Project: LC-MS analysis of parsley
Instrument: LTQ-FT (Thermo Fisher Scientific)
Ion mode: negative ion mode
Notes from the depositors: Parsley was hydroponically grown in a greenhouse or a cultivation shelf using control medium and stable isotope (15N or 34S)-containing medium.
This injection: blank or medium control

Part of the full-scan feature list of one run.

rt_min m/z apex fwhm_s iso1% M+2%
76.49 750.993 7.7e2 37 - -
76.54 552.745 2.2e3 23 - -
76.54 345.467 1.0e3 25 - -
76.58 519.965 7.4e2 65 - -
76.58 484.127 6.9e2 14 - -
76.63 467.232 1.2e3 259 - -
76.63 520.089 9.2e2 28 - -
76.68 921.218 1.3e3 45 - -
76.68 368.493 1.0e3 53 - -
76.68 425.181 8.2e2 53 - -
76.72 614.130 1.6e3 25 - -
76.72 492.354 1.5e3 17 - -
76.82 439.273 1.5e3 143 - -
76.87 371.226 1.5e3 171 - -
76.87 252.075 1.4e3 45 - -
76.87 1165.990 9.7e2 126 - -
76.87 516.729 9.6e2 99 - -
76.87 448.263 8.7e2 70 - -
76.91 552.730 2.3e3 51 - -
76.91 359.262 1.6e3 177 - -
76.91 789.604 1.5e3 25 - -
76.91 590.972 1.2e3 34 - -
76.91 690.890 8.5e2 17 - -
76.96 520.090 9.1e2 17 - -
77.00 1105.451 1.8e3 51 - -
77.00 345.463 1.2e3 11 - -
77.00 375.257 1.1e3 79 - -
77.00 460.614 8.1e2 39 - -
77.00 747.871 7.3e2 31 - -
77.05 426.982 2.1e3 31 - -
77.05 393.268 9.8e2 28 - -
77.10 530.966 8.3e2 45 - -
77.14 789.646 1.5e3 25 - -
77.14 342.980 1.3e3 34 - -
77.14 921.249 1.0e3 28 - -
77.14 620.181 8.9e2 59 - -
77.14 520.089 8.7e2 17 - -
77.19 417.231 1.6e3 82 - -
77.19 408.287 7.9e2 73 - -
77.19 460.626 6.9e2 23 - -
77.24 552.755 2.0e3 34 - -
77.24 1381.830 1.8e3 17 - -
77.24 502.498 1.6e3 62 - -
77.24 269.131 1.3e3 39 - -
77.24 921.229 1.2e3 51 - -
77.29 407.265 1.0e3 14 - -
77.29 325.153 8.2e2 28 - -
77.33 690.930 2.4e3 56 - -
77.33 789.635 1.7e3 42 - -
77.33 502.494 1.2e3 14 - -
77.33 419.247 1.0e3 93 - -
77.33 443.223 9.5e2 37 - -
77.33 454.274 7.9e2 62 - -
77.33 219.845 6.8e2 42 - -
77.38 345.467 1.1e3 42 - -
77.38 345.228 8.4e2 54 - -
77.43 330.980 1.6e3 34 - -
77.43 509.984 1.5e3 20 - -
77.43 492.994 1.3e3 23 - -
77.43 215.165 8.2e2 73 - -
77.43 957.136 7.6e2 59 - -
77.43 391.233 7.4e2 68 - -
77.47 392.291 9.1e2 157 - -
77.47 694.955 7.9e2 14 - -
77.47 313.238 7.3e2 101 - -
77.52 1381.802 2.0e3 14 - -
77.52 1105.452 1.6e3 14 - -
77.52 552.722 8.4e2 23 - -
77.52 303.217 7.9e2 37 - -
77.52 710.482 7.1e2 28 - -
77.52 368.494 7.1e2 25 - -
77.52 517.844 6.9e2 23 - -
77.57 552.746 2.2e3 37 - -
77.57 789.626 1.6e3 39 - -
77.57 484.127 7.5e2 45 - -
77.57 229.181 6.9e2 28 - -
77.57 744.953 6.8e2 98 - -
77.57 263.213 6.8e2 40 - -
77.62 420.242 1.0e3 171 - -
77.62 491.133 7.9e2 59 - -
77.66 330.979 1.3e3 11 - -
77.66 438.253 1.2e3 140 - -
77.66 325.147 9.2e2 34 - -
77.71 552.760 1.8e3 25 - -
77.71 215.165 1.1e3 42 - -
77.71 345.476 9.0e2 20 - -
77.76 614.134 1.4e3 25 - -
77.76 552.727 1.2e3 23 - -
77.76 252.075 1.2e3 48 - -
77.81 368.499 1.1e3 34 - -
77.81 456.263 9.6e2 45 - -
77.81 425.187 8.8e2 73 - -
77.81 424.273 7.8e2 84 - -
77.85 389.236 2.2e3 261 - -
77.85 422.258 1.1e3 138 - -
77.85 397.254 1.0e3 25 - -
77.85 285.207 9.8e2 17 - -
77.85 452.232 8.7e2 132 - -
77.85 520.091 7.9e2 17 - -
77.90 285.207 7.3e2 22 - -
77.95 1105.474 1.8e3 56 - -
77.95 330.980 1.4e3 36 - -
77.95 345.470 1.2e3 22 - -
77.99 690.952 2.3e3 28 - -
77.99 518.093 1.6e3 230 - -
77.99 293.176 1.3e3 22 - -
77.99 558.583 6.8e2 22 - -
77.99 694.955 6.8e2 56 - -
78.04 446.988 1.2e3 25 - -
78.04 921.243 1.1e3 28 - -
78.04 325.150 1.1e3 28 - -
78.04 394.822 8.9e2 59 - -
78.04 957.132 7.7e2 34 - -
78.04 450.226 6.9e2 25 - -
78.08 404.255 1.6e3 76 - -
78.08 406.271 1.4e3 115 - -
78.08 271.228 7.3e2 53 - -
78.08 345.228 6.8e2 70 - -
78.13 391.234 9.0e2 101 - -
78.18 1381.791 2.1e3 17 - -
78.18 368.489 1.4e3 17 - -
78.18 921.208 1.3e3 25 - -
78.18 1105.966 1.1e3 129 - -
78.18 423.278 7.8e2 39 - -
78.22 789.612 2.0e3 25 - -
78.22 1105.444 1.9e3 20 - -
78.22 417.231 1.4e3 115 - -
78.22 215.165 1.3e3 39 - -
78.22 345.461 1.3e3 31 - -
78.22 519.966 8.9e2 42 - -
78.22 506.106 8.7e2 28 - -
78.22 280.983 8.5e2 56 - -
78.22 750.995 7.9e2 87 - -
78.27 502.479 1.0e3 20 - -
78.27 408.286 8.6e2 42 - -
78.32 436.245 7.9e2 79 - -
78.36 552.713 2.2e3 17 - -
78.36 789.587 2.0e3 14 - -
78.36 229.181 8.1e2 56 - -
78.36 345.446 7.2e2 22 - -
78.41 368.493 9.9e2 31 - -
78.41 842.117 9.5e2 84 - -
78.46 424.283 1.1e3 22 - -
78.46 448.541 9.3e2 140 - -
78.46 1106.005 9.0e2 22 - -
78.50 520.970 9.4e2 316 - -
78.55 1105.467 1.9e3 73 - -
78.55 450.226 8.5e2 79 - -
78.60 357.247 2.3e3 152 - -
78.60 552.723 2.2e3 31 - -
78.60 404.255 1.0e3 22 - -
78.60 393.268 8.5e2 118 - -
78.60 957.132 8.4e2 76 - -
78.64 454.274 7.1e2 64 - -
78.69 219.845 8.7e2 14 - -
78.69 474.983 7.6e2 28 - -
78.74 552.746 2.4e3 56 - -
78.74 502.497 1.3e3 62 - -
78.78 789.631 1.8e3 45 - -
78.83 502.508 1.8e3 17 - -
78.83 448.261 8.9e2 132 - -
78.83 554.135 8.4e2 34 - -
78.88 407.265 1.1e3 109 - -
78.88 368.497 1.0e3 42 - -
78.88 313.238 9.2e2 45 - -
78.93 552.734 2.3e3 42 - -
78.93 325.139 1.1e3 23 - -
78.93 345.228 8.3e2 42 - -
78.93 517.472 7.1e2 59 - -
78.97 690.908 2.4e3 14 - -
78.97 357.246 2.2e3 20 - -
78.97 1105.431 2.1e3 31 - -
78.97 404.255 1.3e3 25 - -
78.97 564.282 8.0e2 101 - -
79.02 373.242 8.4e2 109 - -
79.02 527.074 8.2e2 65 - -
79.07 397.236 7.4e2 135 - -
79.11 439.273 1.4e3 107 - -
79.11 271.228 8.1e2 37 - -
79.11 747.871 7.9e2 25 - -
79.16 406.271 1.4e3 22 - -
79.16 422.258 1.3e3 123 - -
79.21 404.255 1.3e3 73 - -
79.21 467.232 1.1e3 70 - -
79.21 318.219 7.2e2 14 - -
79.25 552.762 1.8e3 28 - -
79.25 252.075 7.7e2 56 - -
79.30 330.980 1.2e3 76 - -
79.30 325.147 8.9e2 48 - -
79.30 516.727 8.3e2 107 - -
79.35 395.239 1.7e3 135 - -
79.35 960.969 1.0e3 106 - -
79.35 329.233 7.7e2 42 - -
79.35 518.965 6.9e2 31 - -
79.35 423.278 6.8e2 31 - -
79.39 325.153 7.0e2 45 - -
79.44 406.271 1.5e3 62 - -
79.44 1105.446 1.5e3 8 - -
79.44 518.092 1.5e3 14 - -
79.49 339.236 1.1e3 20 - -
